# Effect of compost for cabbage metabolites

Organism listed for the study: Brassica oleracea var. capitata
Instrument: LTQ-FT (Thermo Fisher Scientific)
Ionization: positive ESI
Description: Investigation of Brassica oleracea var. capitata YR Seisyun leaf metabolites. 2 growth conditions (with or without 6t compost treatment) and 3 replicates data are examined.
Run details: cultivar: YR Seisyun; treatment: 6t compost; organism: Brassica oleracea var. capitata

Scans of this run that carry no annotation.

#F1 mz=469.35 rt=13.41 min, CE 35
223.03,"0.274"
267.20,"0.249"
307.13,"0.886"
308.17,"0.242"
318.93,"0.220"
333.19,"0.286"
363.92,"0.287"
366.12,"0.218"
370.94,"0.329"
381.12,"0.193"
391.23,"0.796"
397.39,"0.334"
412.51,"0.240"
413.13,"0.187"
425.01,"0.511"
426.37,"0.625"
427.07,"0.278"
446.21,"0.668"
449.82,"0.471"
450.88,"1.000"
452.09,"0.587"
453.14,"0.399"

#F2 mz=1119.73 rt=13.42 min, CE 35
981.07,"1.000"
1091.66,"0.947"

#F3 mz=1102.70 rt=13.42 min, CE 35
339.22,"0.055"
356.92,"0.042"
485.30,"0.231"
486.28,"0.195"
504.27,"0.064"
514.35,"0.052"
599.25,"0.048"
607.31,"0.062"
608.27,"0.073"
647.28,"0.272"
648.24,"0.224"
665.28,"1.000"
666.30,"0.709"
891.48,"0.072"
892.39,"0.118"
893.52,"0.058"
970.40,"0.046"
971.47,"0.062"
1043.31,"0.100"
1044.47,"0.242"
1083.57,"0.157"
1084.61,"0.312"

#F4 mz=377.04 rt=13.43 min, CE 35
307.99,"0.297"
308.96,"1.000"

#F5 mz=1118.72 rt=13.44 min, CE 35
448.35,"0.352"
667.52,"0.440"
681.54,"0.611"
986.48,"1.000"
1100.54,"0.502"

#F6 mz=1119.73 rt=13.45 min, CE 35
1079.12,"1.000"

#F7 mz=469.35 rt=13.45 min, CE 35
136.31,"0.199"
239.31,"0.278"
242.25,"0.112"
257.30,"0.384"
300.05,"0.150"
307.21,"0.165"
308.10,"0.152"
353.70,"0.424"
367.00,"0.781"
379.92,"0.102"
388.91,"0.147"
394.27,"0.268"
399.72,"0.215"
412.17,"1.000"
423.09,"0.750"
433.20,"0.665"
441.90,"0.166"
450.80,"0.712"
451.46,"0.192"
452.25,"0.178"
455.63,"0.485"
460.10,"0.341"

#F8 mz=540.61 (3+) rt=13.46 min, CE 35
179.25,"0.070"
233.14,"0.120"
308.16,"0.124"
318.39,"0.089"
327.18,"0.050"
336.11,"0.625"
337.33,"0.068"
357.86,"0.135"
411.19,"1.000"
412.05,"0.096"
465.03,"0.099"
466.05,"0.122"
522.47,"0.138"
736.30,"0.075"

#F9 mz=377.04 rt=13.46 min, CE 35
307.99,"0.281"
308.96,"1.000"

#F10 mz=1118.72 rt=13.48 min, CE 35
580.13,"0.612"
996.76,"1.000"
1091.17,"0.844"

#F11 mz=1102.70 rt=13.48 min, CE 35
339.52,"0.048"
485.31,"0.256"
486.32,"0.217"
487.23,"0.054"
607.44,"0.094"
608.32,"0.060"
619.40,"0.050"
632.27,"0.047"
647.30,"0.258"
648.40,"0.243"
665.27,"0.875"
666.28,"1.000"
891.54,"0.052"
892.32,"0.078"
893.25,"0.061"
970.21,"0.060"
971.37,"0.084"
1043.53,"0.094"
1044.41,"0.179"
1074.56,"0.050"
1083.56,"0.130"
1084.60,"0.389"

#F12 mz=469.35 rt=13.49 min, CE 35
179.23,"0.343"
297.08,"0.422"
306.98,"0.626"
310.25,"0.230"
319.09,"0.175"
330.57,"0.159"
336.13,"0.635"
353.28,"0.235"
363.75,"0.309"
365.05,"0.288"
369.09,"0.171"
371.01,"0.349"
394.20,"0.413"
409.10,"0.270"
412.29,"0.239"
420.51,"0.575"
423.12,"0.255"
424.15,"0.284"
433.18,"0.226"
441.03,"0.198"
450.82,"1.000"
451.43,"0.270"

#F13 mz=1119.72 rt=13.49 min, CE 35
396.25,"0.538"
516.14,"0.238"
1052.31,"1.000"

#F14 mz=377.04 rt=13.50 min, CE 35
308.00,"0.313"
309.01,"1.000"

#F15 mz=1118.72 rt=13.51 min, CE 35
680.36,"0.506"
1045.61,"1.000"

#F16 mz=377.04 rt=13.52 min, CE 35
307.98,"0.325"
308.97,"1.000"

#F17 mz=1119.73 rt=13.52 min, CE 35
668.34,"1.000"

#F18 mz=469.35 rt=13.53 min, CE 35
179.33,"0.129"
273.07,"0.148"
307.21,"0.184"
308.16,"0.499"
316.35,"0.185"
336.01,"0.136"
340.08,"0.383"
351.28,"0.102"
354.24,"0.118"
371.14,"0.153"
393.93,"0.121"
396.16,"0.225"
405.23,"0.121"
412.20,"0.337"
419.58,"0.336"
422.94,"0.096"
433.03,"0.205"
434.53,"0.143"
451.12,"1.000"
451.91,"0.157"
459.77,"0.214"
460.82,"0.275"

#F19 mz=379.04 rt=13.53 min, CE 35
309.99,"0.312"
310.95,"1.000"

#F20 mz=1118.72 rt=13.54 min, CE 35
847.70,"0.164"
1006.41,"1.000"
1100.95,"0.251"
1118.80,"0.493"

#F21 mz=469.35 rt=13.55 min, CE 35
201.98,"0.231"
249.10,"0.372"
303.00,"0.200"
306.04,"0.157"
308.09,"1.000"
311.22,"0.161"
340.13,"0.523"
353.08,"0.243"
354.20,"0.286"
366.97,"0.382"
370.46,"0.166"
379.29,"0.553"
381.24,"0.181"
381.95,"0.210"
389.17,"0.206"
394.31,"0.504"
404.29,"0.315"
406.24,"0.229"
410.00,"0.254"
423.27,"0.242"
451.15,"0.905"
460.59,"0.407"

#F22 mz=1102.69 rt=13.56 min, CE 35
339.22,"0.056"
485.36,"0.157"
486.32,"0.157"
536.24,"0.067"
607.23,"0.086"
608.29,"0.074"
647.20,"0.182"
648.24,"0.185"
665.23,"1.000"
666.33,"0.712"
891.60,"0.057"
892.28,"0.067"
893.30,"0.072"
989.49,"0.047"
1043.50,"0.077"
1044.50,"0.242"
1074.33,"0.047"
1083.62,"0.127"
1084.66,"0.348"

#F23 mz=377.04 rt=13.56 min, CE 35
308.01,"0.308"
308.99,"1.000"

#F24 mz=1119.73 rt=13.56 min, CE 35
722.37,"0.427"
900.57,"1.000"
1091.95,"0.861"

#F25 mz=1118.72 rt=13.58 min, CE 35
648.33,"0.856"
793.98,"1.000"

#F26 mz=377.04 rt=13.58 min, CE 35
307.99,"0.325"
309.04,"1.000"

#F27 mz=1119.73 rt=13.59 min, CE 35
586.40,"0.203"
777.68,"0.356"
1086.93,"0.523"
1100.90,"1.000"

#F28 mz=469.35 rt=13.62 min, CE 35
136.14,"0.119"
156.42,"0.174"
162.08,"0.107"
198.49,"0.185"
203.30,"0.115"
298.55,"0.148"
307.05,"0.460"
308.14,"0.118"
315.09,"0.116"
339.89,"0.359"
345.12,"0.251"
347.34,"0.230"
361.79,"0.340"
367.78,"0.277"
369.88,"0.098"
394.49,"0.103"
410.31,"0.240"
422.74,"0.126"
423.93,"0.208"
449.07,"0.156"
451.02,"1.000"
451.89,"0.821"

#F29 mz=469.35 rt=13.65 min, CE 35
235.15,"0.089"
258.30,"0.143"
275.42,"0.205"
307.24,"0.232"
324.86,"0.131"
337.46,"0.181"
340.00,"0.233"
348.01,"0.183"
350.35,"0.146"
366.97,"0.140"
371.01,"0.152"
382.15,"0.199"
389.88,"0.103"
394.30,"0.106"
404.24,"0.203"
410.10,"0.327"
412.51,"0.248"
423.13,"0.124"
425.52,"0.239"
434.50,"0.107"
437.30,"0.174"
451.15,"1.000"

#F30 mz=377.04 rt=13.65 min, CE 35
308.03,"0.392"
308.98,"1.000"
